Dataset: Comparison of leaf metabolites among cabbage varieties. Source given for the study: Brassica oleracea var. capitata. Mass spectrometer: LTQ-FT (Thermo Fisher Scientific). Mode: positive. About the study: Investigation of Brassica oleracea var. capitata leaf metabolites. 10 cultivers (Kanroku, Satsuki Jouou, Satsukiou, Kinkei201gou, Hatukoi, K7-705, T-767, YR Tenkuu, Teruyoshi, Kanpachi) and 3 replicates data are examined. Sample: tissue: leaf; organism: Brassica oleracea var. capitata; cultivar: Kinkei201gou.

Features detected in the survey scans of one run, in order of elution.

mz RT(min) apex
610.295 7.29 1.2e4
810.398 7.32 3.7e4
540.945 7.32 1.4e4
469.353 7.32 1.3e4
540.611 7.35 3.4e4
382.029 7.35 1.6e4
242.087 7.35 1.5e4
263.016 7.38 1.4e4
610.211 7.38 1.1e4
612.208 7.41 1.7e4
224.185 7.41 1.5e4
380.022 7.41 1.4e4
360.150 7.46 4.2e4
235.176 7.46 3.0e4
377.041 7.49 5.5e4
266.232 7.49 4.6e4
242.087 7.49 1.3e4
223.527 7.49 1.0e4
1123.678 7.52 1.6e4
641.270 7.52 1.5e4
147.076 7.52 1.4e4
810.937 7.52 1.1e4
811.401 7.55 2.4e4
811.919 7.55 2.3e4
610.274 7.55 2.1e4
382.029 7.55 1.3e4
230.989 7.59 2.0e4
236.184 7.61 3.2e4
150.058 7.61 2.0e4
540.946 7.61 1.7e4
309.997 7.61 1.1e4
378.026 7.64 4.4e4
236.184 7.72 2.8e4
402.087 7.72 1.4e4
1118.643 7.72 1.0e4
907.431 7.72 9.8e3
230.986 7.74 8.1e3
223.521 7.77 1.2e4
380.041 7.77 7.5e3
236.184 7.80 3.5e4
438.980 7.80 2.7e4
402.087 7.80 2.5e4
159.113 7.80 1.5e4
427.016 7.80 1.1e4
619.043 7.86 1.6e4
906.929 7.90 1.6e4
324.206 7.90 1.0e4
437.972 7.93 3.3e4
249.206 7.93 2.3e4
391.284 7.93 1.5e4
423.017 7.93 1.4e4
618.035 7.93 9.9e3
230.990 7.96 3.9e4
438.980 7.96 3.0e4
409.019 7.96 1.9e4
210.058 7.99 1.7e4
195.087 8.02 8.4e3
159.113 8.04 1.6e4
382.029 8.04 1.3e4
329.006 8.04 8.5e3
906.428 8.07 1.7e4
310.113 8.07 1.6e4
423.017 8.07 9.8e3
541.280 8.11 1.2e4
641.270 8.14 1.1e4
381.035 8.17 2.1e4
210.060 8.17 1.9e4
324.207 8.17 9.4e3
551.853 8.17 9.1e3
310.113 8.23 1.2e4
294.264 8.23 1.0e4
195.087 8.23 7.7e3
379.967 8.26 8.9e3
309.997 8.33 9.5e3
381.035 8.36 2.0e4
159.113 8.36 1.9e4
437.972 8.36 1.9e4
409.019 8.36 1.3e4
551.852 8.36 1.1e4
366.285 8.36 8.9e3
1101.734 8.36 8.2e3
235.183 8.39 2.2e4
402.087 8.39 1.8e4
310.113 8.39 1.2e4
382.028 8.42 8.2e3
236.184 8.45 2.4e4
379.038 8.48 4.0e4
198.185 8.48 1.4e4
224.185 8.48 9.8e3
207.159 8.48 8.4e3
310.113 8.51 8.4e3
159.113 8.55 2.4e4
812.415 8.55 8.0e3
441.066 8.58 1.7e4
1147.756 8.58 7.5e3
324.207 8.61 1.1e4
540.612 8.73 3.4e4
1495.757 8.73 1.2e4
198.185 8.73 1.1e4
424.039 8.73 7.4e3
236.184 8.78 3.1e4
249.206 8.78 2.0e4
612.208 8.78 1.9e4
610.210 8.78 1.6e4
382.029 8.78 1.2e4
324.206 8.78 9.3e3
329.006 8.78 8.0e3
541.281 8.81 9.9e3
610.295 8.81 8.3e3
810.954 8.81 7.3e3
378.025 8.84 3.7e4
381.035 8.84 1.4e4
195.087 8.84 1.0e4
236.184 8.87 2.9e4
1104.703 8.90 8.2e3
324.207 8.93 1.4e4
308.088 8.93 1.3e4
810.453 8.93 7.7e3
308.091 8.96 4.8e4
469.353 8.96 1.8e4
224.185 8.96 1.3e4
1119.656 8.96 7.5e3
223.521 8.96 7.3e3
379.038 9.04 3.8e4
249.206 9.13 2.0e4
818.412 9.13 1.7e4
1147.755 9.19 1.3e4
308.000 9.19 1.0e4
224.185 9.19 8.6e3
540.946 9.27 2.2e4
551.351 9.27 2.0e4
171.076 9.27 1.3e4
380.037 9.27 8.0e3
381.035 9.30 1.5e4
382.029 9.30 8.3e3
224.185 9.40 1.7e4
171.076 9.43 1.1e4
381.035 9.51 1.7e4
382.029 9.51 1.2e4
470.356 9.54 1.4e4
811.904 9.54 1.0e4
198.185 9.58 1.4e4
1123.677 9.58 1.3e4
613.211 9.58 7.9e3
236.184 9.61 3.1e4
610.273 9.61 1.3e4
1119.724 9.64 5.9e4
309.997 9.64 8.0e3
379.038 9.73 3.8e4
391.284 9.76 9.6e3
812.418 9.76 8.4e3
469.353 9.79 2.8e4
541.280 9.79 1.3e4
753.065 9.86 1.0e4
641.270 9.86 9.1e3
1146.753 9.91 1.3e4
382.029 9.91 1.1e4
195.087 9.91 8.0e3
376.046 10.01 1.1e4
1119.651 10.01 9.4e3
381.035 10.09 1.8e4
379.038 10.17 4.1e4
230.990 10.17 1.8e4
906.428 10.17 1.8e4
162.076 10.17 7.6e3
409.019 10.20 5.4e4
438.980 10.20 5.2e4
234.060 10.20 2.3e4
378.039 10.23 2.4e4
230.990 10.23 2.1e4
323.145 10.23 2.0e4
631.007 10.23 1.7e4
599.056 10.23 1.7e4
402.083 10.23 1.6e4
786.141 10.23 1.3e4
601.046 10.23 9.8e3
437.972 10.26 6.0e4
210.059 10.26 4.4e4
210.058 10.26 3.6e4
193.034 10.26 1.2e4
409.015 10.26 1.1e4
402.093 10.26 9.3e3
309.997 10.26 8.3e3
404.034 10.26 8.1e3
249.206 10.29 1.7e4
391.284 10.29 1.2e4
630.000 10.29 8.7e3
1102.622 10.29 7.8e3
236.184 10.36 2.9e4
381.035 10.36 1.4e4
329.006 10.39 8.1e3
195.088 10.46 9.4e3
381.035 10.52 1.1e4
249.206 10.58 1.5e4
391.284 10.58 1.0e4
540.612 10.64 2.5e4
198.185 10.64 8.4e3
224.185 10.68 1.2e4
207.159 10.68 8.3e3
171.076 10.75 1.9e4
